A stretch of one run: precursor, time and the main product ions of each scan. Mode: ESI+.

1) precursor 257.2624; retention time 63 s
95.080 32
97.062 30
103.074 97
107.085 53
109.100 53
111.080 29
117.091 100
122.101 29
131.108 42
135.117 70
139.113 53
143.880 32
153.129 39
159.133 30
163.148 64
173.155 61
177.162 48
181.160 30
187.166 32
191.166 38
192.187 30
201.927 35
213.927 56
215.200 55
219.209 36
229.050 32
229.210 33
238.227 33

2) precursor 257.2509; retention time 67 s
89.062 24
91.052 39
93.071 22
97.099 22
101.063 23
103.076 92
109.099 35
111.117 46
117.091 56
121.097 100
125.093 51
129.092 22
131.105 74
135.114 38
139.110 22
153.127 41
159.136 58
160.136 36
163.147 45
164.074 24
173.153 24
174.156 23
181.163 25
187.171 44
201.180 35
213.919 32
219.206 28
237.217 27

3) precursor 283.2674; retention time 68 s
97.099 39
101.057 47
102.865 39
103.075 91
107.083 49
109.101 39
111.079 39
113.131 35
117.089 91
125.095 100
135.117 98
150.130 42
163.130 42
163.148 53
167.144 37
173.151 61
177.156 56
187.167 53
195.173 39
201.180 67
205.195 42
215.198 56
216.206 40
221.228 40
223.208 47
244.882 51
247.240 54
265.144 42

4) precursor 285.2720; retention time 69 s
93.071 38
103.077 64
107.086 68
117.089 55
123.117 43
133.083 39
139.115 38
145.122 39
147.125 45
149.131 68
167.141 57
177.167 43
181.161 54
191.164 70
199.165 38
201.188 79
205.180 52
206.195 59
209.186 55
215.201 100
225.217 38
229.217 68
239.007 41
243.229 63
244.229 43
247.245 59
248.238 61
265.255 46

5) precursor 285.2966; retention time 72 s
95.086 55
101.061 37
103.075 78
109.101 81
111.081 46
111.117 57
117.093 57
121.100 37
123.115 60
129.092 61
135.118 100
139.109 58
149.131 52
163.149 49
167.142 58
172.134 37
187.169 90
191.179 46
195.169 43
202.188 51
205.193 55
216.200 42
229.213 66
233.217 100
243.232 69
258.038 39
265.249 82
266.258 45

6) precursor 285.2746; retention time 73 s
95.087 8
103.075 17
107.081 7
109.100 10
112.085 6
117.089 11
125.094 12
128.148 6
135.116 16
145.122 15
153.126 10
159.138 7
166.028 7
167.140 9
187.167 13
195.171 7
205.044 7
220.215 6
223.206 17
229.217 17
233.211 11
243.231 12
247.239 10
265.252 14
265.895 7
283.147 9
283.266 10
285.278 100

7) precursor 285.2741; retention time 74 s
101.061 1
102.086 1
103.078 3
117.091 2
121.098 2
125.095 1
126.135 1
133.979 1
139.111 1
163.166 1
164.143 1
167.140 1
185.160 1
196.174 1
201.183 2
209.190 2
215.199 2
218.978 1
229.219 1
237.010 1
237.213 1
243.232 1
247.235 2
265.251 4
283.017 1
283.166 2
283.270 2
285.278 100

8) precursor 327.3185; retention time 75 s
95.083 4
109.102 5
111.117 5
125.100 3
125.129 4
138.139 4
139.144 7
149.128 3
151.150 3
153.129 6
163.149 3
168.172 3
173.149 3
192.171 3
202.198 3
247.246 5
265.249 3
267.158 3
267.267 24
268.269 6
285.278 100
285.330 4
286.281 33
287.282 4
291.308 3
295.183 3
303.287 23
304.293 5

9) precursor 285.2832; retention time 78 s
97.065 34
103.075 100
105.071 20
109.098 22
111.080 21
117.090 39
121.100 33
122.099 19
125.096 46
143.105 19
145.128 23
149.133 27
153.126 32
159.133 24
167.146 31
177.163 24
181.165 31
187.171 31
195.174 33
196.177 20
201.182 51
205.192 22
206.204 20
209.184 21
215.200 84
221.204 20
229.213 26
283.148 25

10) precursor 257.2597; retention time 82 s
89.060 12
95.085 19
97.103 20
103.075 100
109.100 21
113.131 12
117.090 19
123.116 15
125.097 27
129.097 22
131.105 17
132.109 13
135.117 36
145.125 19
149.133 23
151.149 17
153.122 12
157.122 13
173.154 35
181.159 18
187.167 14
195.909 17
202.197 13
209.187 17
213.087 13
219.214 35
223.051 13
233.212 20

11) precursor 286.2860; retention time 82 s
93.071 25
95.085 24
97.100 21
103.072 40
104.078 36
107.085 21
109.103 100
115.074 43
117.091 42
125.096 38
129.089 21
131.105 50
135.114 36
139.112 23
145.122 29
149.134 22
153.125 29
163.147 37
177.161 55
181.159 48
187.167 45
195.175 37
201.184 34
205.180 22
219.192 31
235.058 26
240.232 24
247.235 41

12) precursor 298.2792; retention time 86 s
95.085 6
97.104 4
103.074 5
109.100 10
117.091 4
123.120 3
125.130 6
129.022 2
130.093 2
131.106 3
145.124 4
167.139 3
183.100 2
187.163 4
191.163 3
201.183 3
215.201 3
229.998 2
239.237 15
240.241 4
256.236 2
256.883 2
257.247 100
258.249 21
259.257 4
275.258 22
276.257 3
277.263 5

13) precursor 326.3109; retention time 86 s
93.071 2
95.087 3
97.062 2
97.099 4
109.100 4
111.117 2
123.116 6
125.128 4
131.105 3
145.120 3
149.130 3
153.129 3
159.139 3
168.146 3
205.061 3
215.198 2
216.199 3
229.219 3
249.256 3
265.254 3
267.267 20
268.269 4
285.277 100
286.281 20
287.282 3
303.244 2
303.288 26
304.292 5

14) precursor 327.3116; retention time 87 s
95.089 4
97.102 5
102.064 3
103.078 4
109.101 4
111.115 5
118.101 4
123.083 3
123.115 5
131.102 3
135.115 3
137.150 4
151.153 3
153.132 4
155.181 3
167.139 5
181.198 3
209.190 5
217.122 4
229.992 4
233.209 5
267.268 20
268.270 10
285.277 100
286.280 30
287.288 4
303.288 25
304.290 6

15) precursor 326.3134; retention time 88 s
95.085 4
97.100 5
103.075 4
109.100 6
111.117 5
117.090 7
123.117 3
137.130 3
138.134 2
139.108 3
149.135 2
159.136 2
163.149 3
173.154 3
179.177 3
201.185 2
249.252 3
265.247 2
267.267 14
268.269 3
285.277 100
285.329 3
286.280 26
303.289 16
304.293 7

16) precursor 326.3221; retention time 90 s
95.083 4
97.065 3
97.103 4
99.080 3
109.101 3
117.091 3
123.115 6
127.150 3
142.935 4
167.141 5
173.160 7
195.177 3
201.185 7
202.192 3
209.184 4
215.198 6
229.215 3
247.233 5
265.252 5
267.265 12
268.268 4
285.277 100
286.280 18
287.279 8
303.285 19
304.292 10
318.299 4
324.111 4

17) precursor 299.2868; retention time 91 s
95.083 9
101.059 10
103.075 5
111.116 6
113.129 5
123.117 6
129.088 4
145.123 4
147.113 3
151.145 4
154.076 5
165.169 3
173.150 5
177.164 4
183.981 3
185.998 4
191.182 4
195.173 5
221.226 4
237.213 4
239.236 10
240.237 11
257.246 100
258.248 16
259.025 3
275.259 33
276.260 7
297.134 4

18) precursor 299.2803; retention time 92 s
103.074 10
105.032 5
109.103 4
121.093 4
123.112 7
125.101 4
145.123 4
149.131 9
151.150 8
153.128 4
169.184 5
179.145 4
185.156 4
187.164 4
205.180 7
210.197 6
221.227 5
235.241 5
237.224 8
239.233 19
257.128 5
257.246 100
258.249 22
259.252 12
275.258 27
276.257 15
281.044 4
297.133 4

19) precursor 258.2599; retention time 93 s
95.085 30
103.076 100
116.954 30
121.097 30
123.111 28
125.134 37
131.105 49
135.115 51
139.110 31
143.109 31
145.124 34
159.136 28
163.145 28
167.143 33
168.154 30
171.137 37
171.181 34
173.155 36
174.157 36
175.163 30
181.152 30
187.172 28
196.219 28
201.182 33
219.209 31
237.218 94
242.220 30
256.258 36

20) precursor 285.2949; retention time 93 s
95.085 59
97.065 52
103.076 92
109.102 41
111.078 37
111.118 59
117.090 55
125.094 59
131.105 100
135.118 48
137.136 45
139.112 65
145.119 70
153.127 62
159.139 51
163.146 70
167.138 79
173.149 61
178.159 44
187.171 97
191.179 45
201.184 65
210.191 41
223.202 45
229.205 48
243.228 49
247.240 49
261.241 35

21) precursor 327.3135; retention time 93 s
95.080 3
108.084 3
109.102 5
111.079 6
117.093 3
123.117 5
131.104 4
137.131 3
139.114 3
143.999 3
155.179 6
167.145 3
173.154 5
181.088 3
181.163 3
198.237 4
205.175 5
215.205 9
249.250 4
254.108 3
267.267 11
268.268 8
285.219 3
285.277 100
286.281 16
287.289 5
303.286 27
304.285 7

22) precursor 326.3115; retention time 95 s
95.084 4
97.102 3
103.077 4
109.100 5
111.118 3
115.072 3
123.117 3
125.134 2
137.137 2
153.127 3
159.139 3
173.148 3
195.173 4
202.181 3
215.196 4
219.207 2
249.249 3
265.251 2
267.268 16
268.274 2
285.278 100
286.281 20
287.280 5
303.289 24
304.297 3

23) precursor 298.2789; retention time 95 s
95.087 5
109.100 3
111.116 3
118.097 3
124.118 3
129.088 3
131.110 4
135.116 3
139.110 4
140.113 3
145.119 3
152.110 4
153.128 3
153.156 3
163.151 3
219.207 5
221.226 3
237.216 4
239.236 20
240.231 3
253.247 5
257.248 100
258.250 15
259.248 3
265.034 3
275.256 26
276.260 4
279.111 3

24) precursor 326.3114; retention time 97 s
97.101 2
103.076 2
109.100 3
111.117 3
123.115 6
151.145 3
163.148 3
173.150 4
177.161 2
181.155 2
187.170 3
223.205 3
247.244 2
267.266 19
268.268 7
285.278 100
286.281 24
303.287 18
304.296 7

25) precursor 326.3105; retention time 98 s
95.090 3
97.101 4
99.082 3
101.059 4
109.101 4
123.115 6
131.102 4
133.083 4
137.131 6
139.106 3
151.147 4
163.146 4
171.137 4
191.169 3
195.174 3
227.878 4
249.251 3
261.248 3
267.268 14
267.304 4
268.272 6
283.270 4
285.278 100
285.357 4
286.284 14
287.287 4
303.291 32
304.291 7

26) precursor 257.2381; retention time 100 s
95.086 40
97.062 85
101.059 45
103.077 49
109.103 81
113.140 47
117.094 49
121.100 45
131.108 100
139.112 74
139.153 47
143.109 53
145.121 64
153.128 43
159.134 81
163.145 79
165.165 79
177.089 45
177.110 43
177.162 77
181.163 47
187.177 45
192.063 45
213.188 51
215.030 43
219.209 43
233.063 49
255.129 55

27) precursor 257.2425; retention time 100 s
97.068 7
98.106 6
103.076 26
109.099 10
111.081 10
113.095 7
115.076 8
117.090 11
121.102 8
121.121 9
125.095 16
131.107 16
133.087 8
135.120 12
139.111 8
153.130 16
159.139 14
163.073 6
173.151 13
176.024 6
177.143 9
181.160 6
187.168 11
192.177 6
215.196 9
217.031 6
230.167 7
257.246 100

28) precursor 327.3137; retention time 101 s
95.086 4
96.085 4
97.103 4
103.078 4
107.089 5
109.101 6
117.092 4
125.094 4
129.090 8
131.104 5
153.124 4
153.171 4
187.163 8
191.191 5
199.168 4
215.199 4
249.259 6
267.267 20
268.270 4
285.278 100
285.773 4
286.282 26
286.358 4
287.286 4
303.289 23
303.330 4
304.292 8
317.754 4

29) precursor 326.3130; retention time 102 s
94.073 3
95.085 3
103.075 5
109.101 3
111.078 4
111.114 5
117.092 3
121.099 3
123.115 6
125.132 5
135.116 3
137.133 4
139.112 4
153.124 3
167.142 3
181.155 3
185.194 3
215.203 5
247.240 3
248.226 3
249.258 3
267.267 17
268.268 12
285.279 100
286.281 24
303.288 31
304.290 4
305.290 4

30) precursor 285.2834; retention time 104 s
90.063 35
95.085 61
97.104 54
103.077 86
107.085 43
109.100 41
111.080 98
111.119 55
117.092 61
121.101 60
123.117 34
131.104 45
135.116 42
139.112 89
149.131 90
153.127 52
159.138 37
163.147 39
167.140 37
173.152 84
187.172 100
191.179 35
201.186 43
215.197 37
229.217 39
233.209 41
243.227 47
247.242 74

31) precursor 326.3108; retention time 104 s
97.064 3
104.083 3
109.098 6
114.063 3
123.116 4
133.096 4
138.137 3
149.133 4
153.123 4
163.146 8
187.174 6
199.176 4
201.193 4
207.204 3
223.219 4
230.216 4
233.227 4
237.221 3
265.249 3
267.264 18
283.178 4
285.278 100
285.333 3
286.280 29
287.280 5
303.288 32
304.290 6
326.311 7

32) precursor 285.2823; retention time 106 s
89.058 4
97.064 5
103.075 10
111.117 8
115.076 5
117.090 7
121.100 5
123.117 4
125.096 6
131.107 6
135.116 7
139.112 7
145.122 5
149.133 7
159.138 6
163.147 4
167.142 4
173.154 10
177.160 6
187.169 5
191.174 6
201.181 5
219.190 7
229.214 8
243.228 4
247.239 9
265.251 5
285.278 100

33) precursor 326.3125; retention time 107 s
103.075 5
109.099 5
123.115 3
125.098 4
129.086 3
171.137 2
177.158 2
215.201 3
243.226 2
247.237 3
249.252 3
265.249 2
267.266 14
285.278 100
286.279 21
287.286 6
303.287 16
304.291 2

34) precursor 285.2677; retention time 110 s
103.074 100
109.100 24
111.079 37
117.090 41
123.117 43
125.096 28
139.112 51
143.105 24
145.120 49
149.130 22
157.123 19
159.136 25
163.070 23
163.144 24
166.169 20
173.150 46
177.163 38
187.170 47
195.177 32
199.173 19
201.186 63
215.198 27
219.194 23
229.217 40
243.229 35
247.243 39
265.252 27
283.094 25

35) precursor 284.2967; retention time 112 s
89.060 39
97.066 44
103.076 97
117.090 71
118.026 36
118.092 39
123.115 68
125.097 47
129.090 34
131.111 34
135.118 59
136.118 36
145.122 34
149.128 34
153.132 37
159.137 97
163.146 100
164.150 36
167.139 36
173.154 54
209.201 44
215.198 75
216.201 34
223.213 34
227.233 39
243.227 36
244.232 34
247.241 66

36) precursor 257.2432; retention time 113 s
97.103 11
101.056 5
103.075 14
106.086 5
107.090 5
109.098 8
117.091 18
123.121 5
125.096 20
129.091 9
130.090 5
135.116 10
139.111 9
149.116 6
151.150 5
153.127 17
159.137 9
159.967 6
163.148 8
167.073 6
167.145 9
173.152 12
187.169 11
201.189 5
220.208 5
230.213 6
237.219 10
257.247 100

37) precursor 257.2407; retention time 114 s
89.060 27
95.084 53
97.099 30
101.061 26
103.076 100
104.081 30
107.086 27
111.083 36
115.072 25
129.093 38
131.106 65
132.110 30
135.111 26
137.134 27
139.110 34
151.111 25
153.128 29
159.138 77
160.914 26
163.151 25
178.170 44
197.102 32
200.824 27
211.991 26
212.153 30
219.213 55
233.213 23
237.220 47

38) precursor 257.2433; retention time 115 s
89.062 6
95.049 6
97.102 9
103.076 17
117.091 8
121.103 7
123.117 7
135.116 6
145.123 10
149.128 8
153.126 13
159.137 18
163.142 7
177.159 9
181.156 6
187.169 7
188.152 7
191.165 6
195.170 6
199.089 6
201.184 13
215.197 7
219.211 11
226.778 7
232.929 6
237.219 9
255.235 6
257.246 100

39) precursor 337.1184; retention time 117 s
151.028 82
198.022 68
235.055 71
257.250 75
260.140 71
279.889 100
317.148 71
331.219 71

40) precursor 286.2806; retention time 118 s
95.090 31
98.107 49
101.059 29
103.075 92
110.100 24
111.082 52
111.114 24
117.089 100
125.094 26
128.150 31
131.105 42
135.115 46
143.137 24
149.129 29
153.126 49
155.176 28
167.141 26
173.153 43
187.166 85
199.165 38
201.183 70
215.201 34
216.209 26
224.203 26
243.230 41
263.242 27
284.295 33
286.282 60

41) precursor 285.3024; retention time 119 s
95.086 62
103.075 92
110.104 31
111.112 31
115.074 62
117.090 74
121.099 33
129.092 36
129.126 31
135.118 100
145.121 57
149.129 66
153.128 46
159.134 57
165.169 41
168.058 41
168.145 34
174.162 38
179.058 33
187.169 36
191.181 36
192.166 39
223.204 38
247.241 56
257.039 34
265.251 61
269.239 36
283.147 36

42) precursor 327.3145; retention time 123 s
95.085 16
97.101 11
103.071 6
104.075 6
110.109 7
111.121 6
121.099 5
125.096 5
139.108 5
145.123 5
153.120 6
167.147 6
171.107 6
179.172 6
191.180 6
213.098 6
239.278 6
243.227 5
267.266 18
268.273 10
270.084 6
283.272 5
285.278 100
285.350 6
286.281 27
287.287 7
303.290 27
304.291 16

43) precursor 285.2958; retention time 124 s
103.075 71
107.086 42
115.077 42
117.090 62
121.099 76
123.117 48
125.094 38
127.147 32
129.086 33
132.112 27
139.111 50
149.133 60
153.127 60
163.144 80
167.073 29
167.143 100
173.153 32
181.157 37
195.182 43
201.182 68
215.202 85
223.204 35
229.216 45
243.230 57
247.240 30
261.238 46
265.247 43
283.150 64

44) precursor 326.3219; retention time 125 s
97.101 5
109.101 11
111.114 3
137.131 6
139.110 3
144.014 3
154.135 3
155.176 6
159.136 3
163.149 3
173.153 3
188.172 3
201.183 4
215.202 3
243.231 3
265.253 3
267.270 17
268.269 9
269.268 3
284.904 3
285.095 3
285.278 100
286.281 14
287.280 5
296.808 3
303.088 3
303.287 26
304.290 6

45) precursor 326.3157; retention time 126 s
95.084 9
103.076 8
109.102 8
111.117 5
114.138 6
123.116 10
153.161 7
163.167 5
165.967 5
167.106 5
168.920 5
181.158 5
191.221 5
201.183 5
215.198 9
219.196 6
233.036 5
247.247 7
249.249 8
265.250 7
267.266 22
268.275 8
284.312 5
285.277 100
286.281 25
287.284 12
303.288 40
304.294 10

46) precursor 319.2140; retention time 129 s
115.950 8
171.097 100
171.126 11
172.102 20
182.052 7
195.076 7
197.079 10
221.048 8
226.939 7
279.227 7
283.037 8
297.089 9

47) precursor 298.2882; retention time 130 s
97.101 6
99.113 5
109.099 10
111.077 5
111.114 5
137.137 6
149.114 5
149.141 5
150.135 5
151.146 7
163.136 6
173.151 10
177.113 5
185.085 5
191.175 5
201.183 8
214.008 5
216.203 6
219.206 7
239.238 21
240.236 8
241.247 5
257.248 100
258.250 24
267.919 6
275.258 25
276.269 8
277.251 5

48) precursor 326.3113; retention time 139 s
97.103 10
103.074 11
107.084 5
109.105 6
123.115 10
125.096 6
131.106 6
139.106 5
164.092 6
167.075 5
167.138 5
169.195 5
177.169 5
187.173 5
188.168 5
197.011 6
229.020 6
233.182 5
247.237 5
267.267 16
268.268 6
285.277 100
286.281 28
301.057 5
303.288 14
304.294 11
308.090 5
310.124 5

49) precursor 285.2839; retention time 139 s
95.085 35
97.102 45
103.075 91
111.117 34
116.073 32
117.091 43
131.106 51
135.115 47
137.131 32
139.112 53
153.127 43
163.145 76
173.149 70
177.160 80
187.169 46
191.184 42
193.087 35
195.172 58
205.195 59
213.194 38
215.198 70
222.099 34
243.224 32
251.198 32
265.139 49
267.246 41
283.112 43
283.151 100

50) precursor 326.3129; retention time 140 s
96.089 4
109.102 5
114.095 4
123.110 3
133.078 3
137.131 4
138.140 4
151.153 5
155.144 4
160.139 4
163.155 4
181.155 4
209.194 4
227.009 4
229.216 4
257.145 4
262.010 4
265.253 4
266.899 4
267.267 9
268.275 9
285.068 4
285.277 100
286.281 30
287.279 4
303.286 12
304.292 5
305.298 6

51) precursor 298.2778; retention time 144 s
97.105 8
102.054 7
103.072 7
107.086 6
109.100 7
117.090 8
123.081 7
123.119 7
135.111 6
137.131 7
145.123 7
167.147 8
172.176 6
173.157 8
187.165 7
201.183 7
202.108 7
210.076 9
221.227 6
239.235 20
245.066 6
256.900 6
257.246 100
258.247 33
259.243 7
275.259 28
276.260 13
298.279 6

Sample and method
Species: Homo sapiens
Acquired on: maXis
Material: skin swab
Dataset: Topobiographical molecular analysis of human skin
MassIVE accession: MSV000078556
